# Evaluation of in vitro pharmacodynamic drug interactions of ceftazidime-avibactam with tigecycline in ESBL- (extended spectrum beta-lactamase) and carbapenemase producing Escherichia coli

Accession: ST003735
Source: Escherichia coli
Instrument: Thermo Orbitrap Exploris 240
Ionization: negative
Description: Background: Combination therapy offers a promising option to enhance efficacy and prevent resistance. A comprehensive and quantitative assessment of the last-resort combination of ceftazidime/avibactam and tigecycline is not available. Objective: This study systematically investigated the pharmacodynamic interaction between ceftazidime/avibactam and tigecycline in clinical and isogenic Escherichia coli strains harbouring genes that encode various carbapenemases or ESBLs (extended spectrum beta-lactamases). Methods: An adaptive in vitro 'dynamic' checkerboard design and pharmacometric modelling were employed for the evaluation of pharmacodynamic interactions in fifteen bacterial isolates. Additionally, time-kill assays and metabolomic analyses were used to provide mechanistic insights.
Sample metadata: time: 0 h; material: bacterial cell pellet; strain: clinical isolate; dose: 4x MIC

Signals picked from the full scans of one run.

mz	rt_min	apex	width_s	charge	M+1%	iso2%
120.0205	1.53	3.4e5	4	-	-	-
110.0361	1.53	3.3e5	7	-	-	-
147.0315	1.53	3.2e5	3	-	-	-
134.0726	1.53	3.2e5	8	-	-	-
731.4868	1.53	3.0e5	5	1	38	-
94.0048	1.53	2.9e5	4	-	-	-
135.0678	1.53	2.9e5	11	-	-	-
84.0285	1.53	2.9e5	7	-	-	-
155.0366	1.53	2.8e5	9	-	-	-
164.0468	1.53	2.7e5	9	-	-	-
293.1273	1.53	2.6e5	5	-	-	-
159.0315	1.53	2.4e5	12	-	-	-
137.0359	1.53	2.3e5	3	-	-	-
253.1209	1.53	2.2e5	11	-	-	-
158.0726	1.53	2.1e5	12	-	-	-
135.0315	1.53	1.9e5	4	-	-	-
146.0474	1.53	1.9e5	11	-	-	-
86.0248	1.53	1.9e5	10	-	-	-
121.0409	1.53	1.8e5	9	-	-	-
96.0092	1.53	1.8e5	14	-	-	-
174.0424	1.53	1.7e5	10	-	-	-
135.0202	1.53	1.6e5	8	-	-	-
85.0044	1.53	1.5e5	14	-	-	-
150.0311	1.53	1.4e5	5	-	-	-
96.9698	1.53	1.3e5	10	-	-	-
119.0616	1.53	1.3e5	7	-	-	-
119.0253	1.53	1.1e5	12	-	-	-
65.0075	1.53	1.1e5	9	-	-	-
787.5129	1.53	1.1e5	4	-	-	-
139.0515	1.53	1.1e5	7	-	-	-
355.1957	1.53	1.0e5	7	-	-	-
733.5024	1.54	1.8e6	6	1	48	9
255.1241	1.54	1.1e6	5	1	14	-
761.5334	1.54	4.0e5	5	-	-	-
663.4244	1.54	3.7e5	3	1	39	-
743.4870	1.54	3.4e5	6	1	46	-
705.4710	1.54	2.7e5	5	1	32	-
82.8345	1.54	2.1e5	4	-	-	-
80.0553	1.54	2.0e5	4	-	-	-
689.4407	1.54	1.5e5	5	-	-	-
665.4401	1.55	1.0e6	4	1	33	-
148.0631	1.55	4.1e5	6	-	-	-
185.1185	1.55	3.5e5	6	-	-	-
215.1654	1.55	2.6e5	4	-	-	-
277.1447	1.55	2.1e5	4	-	-	-
275.0115	1.55	1.8e5	18	-	-	-
707.4883	1.55	1.7e5	4	1	60	-
341.1797	1.55	1.6e5	4	-	-	-
173.0583	1.55	1.3e5	9	-	-	-
239.0687	1.55	1.1e5	6	-	-	-
239.9703	1.55	1.0e5	22	-	-	-
763.5130	1.56	1.3e6	3	1	41	-
789.5284	1.56	1.0e6	4	1	44	-
735.4816	1.56	8.8e5	4	1	53	-
761.4973	1.56	8.2e5	3	1	44	-
200.9997	1.56	6.8e5	3	-	-	-
845.6578	1.56	4.5e5	4	1	55	-
645.4503	1.56	4.2e5	3	-	-	-
299.1615	1.56	1.5e5	4	-	-	-
209.1549	1.57	1.8e6	4	1	18	-
230.9826	1.57	1.7e6	3	-	-	-
269.1396	1.57	1.4e6	3	-	-	-
201.1498	1.57	4.7e5	3	-	-	-
273.1346	1.57	3.3e5	3	-	-	-
98.0249	1.57	2.7e5	16	-	-	-
72.9932	1.57	2.4e5	6	-	-	-
241.1448	1.57	2.4e5	11	-	-	-
686.9726	1.57	2.3e5	12	-	-	-
183.1392	1.57	1.6e5	5	-	-	-
634.4453	1.58	1.8e6	3	1	40	-
173.1185	1.58	1.7e6	3	-	-	-
187.1342	1.58	1.6e6	2	-	-	-
177.0923	1.58	1.6e6	2	-	-	-
311.1866	1.58	1.4e6	3	-	-	-
85.0296	1.58	1.3e6	3	-	-	-
114.9364	1.58	1.2e6	3	-	-	-
163.0403	1.58	1.2e6	3	-	-	-
194.9739	1.58	1.0e6	3	-	-	-
266.0744	1.58	9.7e5	3	-	-	-
251.0594	1.58	9.7e5	3	-	-	-
351.1853	1.58	9.1e5	2	-	-	-
259.1090	1.58	8.9e5	3	-	-	-
632.4295	1.58	8.8e5	3	1	24	-
156.1032	1.58	8.4e5	2	-	-	-
700.4908	1.58	8.2e5	3	1	48	-
227.1291	1.58	8.0e5	3	-	-	-
228.1606	1.58	7.8e5	2	-	-	-
207.0123	1.58	7.1e5	6	-	-	-
691.5110	1.58	6.4e5	3	1	36	-
216.9944	1.58	6.2e5	2	-	-	-
357.0220	1.58	6.0e5	2	-	-	-
728.5232	1.58	5.9e5	3	1	54	-
674.4757	1.58	5.9e5	3	1	44	-
449.2313	1.58	5.7e5	2	-	-	-
147.9467	1.58	5.2e5	3	-	-	-
704.4870	1.58	5.1e5	4	-	-	-
275.1403	1.58	5.1e5	3	-	-	-
213.1134	1.58	5.0e5	3	-	-	-
116.9346	1.58	5.0e5	3	-	-	-
163.0767	1.58	4.9e5	2	-	-	-
183.1028	1.58	4.8e5	3	-	-	-
732.5187	1.58	4.8e5	3	1	30	-
101.0245	1.58	4.8e5	5	-	-	-
211.0977	1.58	4.7e5	2	-	-	-
196.9721	1.58	4.6e5	3	-	-	-
167.0386	1.58	4.4e5	2	-	-	-
730.5030	1.58	4.3e5	4	1	55	-
285.1821	1.58	4.2e5	2	-	-	-
658.4421	1.58	4.1e5	3	1	47	-
169.0872	1.58	4.0e5	3	-	-	-
740.5235	1.58	3.8e5	2	1	38	-
712.4919	1.58	3.7e5	3	1	65	-
229.1447	1.58	3.5e5	3	-	-	-
455.2425	1.58	3.5e5	2	-	-	-
758.5336	1.58	3.4e5	2	1	32	-
187.0979	1.58	3.4e5	3	-	-	-
155.0715	1.58	3.3e5	2	-	-	-
237.1134	1.58	3.3e5	3	-	-	-
257.1397	1.58	3.3e5	3	-	-	-
149.9449	1.58	3.3e5	3	-	-	-
205.0871	1.58	3.2e5	3	-	-	-
215.1291	1.58	3.1e5	3	-	-	-
730.5394	1.58	3.1e5	4	1	71	-
225.1498	1.58	2.8e5	3	-	-	-
267.0909	1.58	2.7e5	3	-	-	-
676.4922	1.58	2.7e5	3	-	-	-
199.0977	1.58	2.7e5	4	-	-	-
241.0307	1.58	2.6e5	2	-	-	-
202.0294	1.58	2.4e5	2	-	-	-
211.1343	1.58	2.4e5	7	-	-	-
379.2167	1.58	2.3e5	3	-	-	-
71.0139	1.58	2.1e5	4	-	-	-
218.9915	1.58	2.0e5	2	-	-	-
243.1238	1.58	2.0e5	3	-	-	-
143.0715	1.58	2.0e5	6	-	-	-
213.1499	1.58	1.7e5	4	-	-	-
197.0833	1.58	1.7e5	10	-	-	-
309.1244	1.58	1.7e5	4	-	-	-
201.1134	1.58	1.7e5	5	-	-	-
191.0577	1.58	1.6e5	3	-	-	-
676.4550	1.58	1.4e5	3	-	-	-
313.2387	1.58	1.4e5	8	-	-	-
127.0766	1.58	1.4e5	3	-	-	-
127.8975	1.58	1.3e5	3	-	-	-
169.0984	1.59	1.3e6	3	-	-	-
325.1197	1.59	1.0e6	2	-	-	-
223.7985	1.59	9.3e5	3	-	-	-
123.9022	1.59	8.0e5	4	-	-	-
214.8330	1.59	7.8e5	3	-	-	-
212.8349	1.59	7.5e5	3	-	-	-
520.3047	1.59	6.0e5	3	-	-	-
225.7960	1.59	5.7e5	3	-	-	-
157.0872	1.59	5.3e5	4	-	-	-
125.9005	1.59	3.2e5	4	-	-	-
125.8991	1.59	2.0e5	4	-	-	-
203.9397	1.59	1.9e5	27	-	-	-
134.0474	1.59	1.8e5	8	-	-	-
465.2820	1.59	1.5e5	4	-	-	-
101.0609	1.60	1.6e6	22	1	6	-
221.8006	1.60	7.4e5	3	-	-	-
233.0933	1.60	4.6e5	3	-	-	-
204.9349	1.60	2.1e5	4	-	-	-
163.9084	1.60	1.8e5	4	-	-	-
134.8948	1.61	5.6e5	9	-	-	-
155.0828	1.61	1.6e5	3	-	-	-
185.0933	1.61	1.2e5	3	-	-	-
153.0671	1.61	1.1e5	3	-	-	-
214.1451	1.61	1.1e5	4	-	-	-
585.3436	1.61	1.1e5	10	-	-	-
235.1213	1.61	8.7e4	21	-	-	-
87.0452	1.62	5.2e5	14	-	-	-
319.1302	1.62	2.4e5	5	-	-	-
424.2476	1.63	3.3e5	8	1	24	-
199.0072	1.63	9.3e4	3	-	-	-
714.0415	1.65	2.4e5	5	1	40	-
285.1126	1.65	2.1e5	4	-	-	-
136.8918	1.65	1.5e5	13	-	-	-
196.0712	1.66	1.6e5	4	-	-	-
129.0195	1.66	8.0e4	6	-	-	-
169.8338	1.67	7.1e5	5	-	-	-
93.0347	1.67	1.6e5	5	-	-	-
163.0403	1.68	7.7e5	5	1	10	-
132.0569	1.68	6.1e5	3	-	-	-
131.0364	1.68	3.0e5	3	-	-	-
173.0834	1.68	2.0e5	3	-	-	-
107.0365	1.69	7.6e5	4	-	-	-
145.0522	1.69	6.2e5	3	-	-	-
130.0412	1.69	4.2e5	3	-	-	-
118.0412	1.69	3.2e5	5	-	-	-
148.0518	1.69	3.2e5	3	-	-	-
150.0675	1.69	2.1e5	3	-	-	-
122.0361	1.69	1.8e5	3	-	-	-
107.0252	1.69	1.6e5	3	-	-	-
112.0171	1.69	1.5e5	2	-	-	-
116.0255	1.69	1.5e5	5	-	-	-
185.0833	1.69	1.1e5	4	-	-	-
130.0592	1.70	2.1e5	6	-	-	-
219.0777	1.70	8.7e4	6	-	-	-
245.0293	1.71	5.1e5	3	-	-	-
265.1480	1.71	2.4e5	9	1	16	-
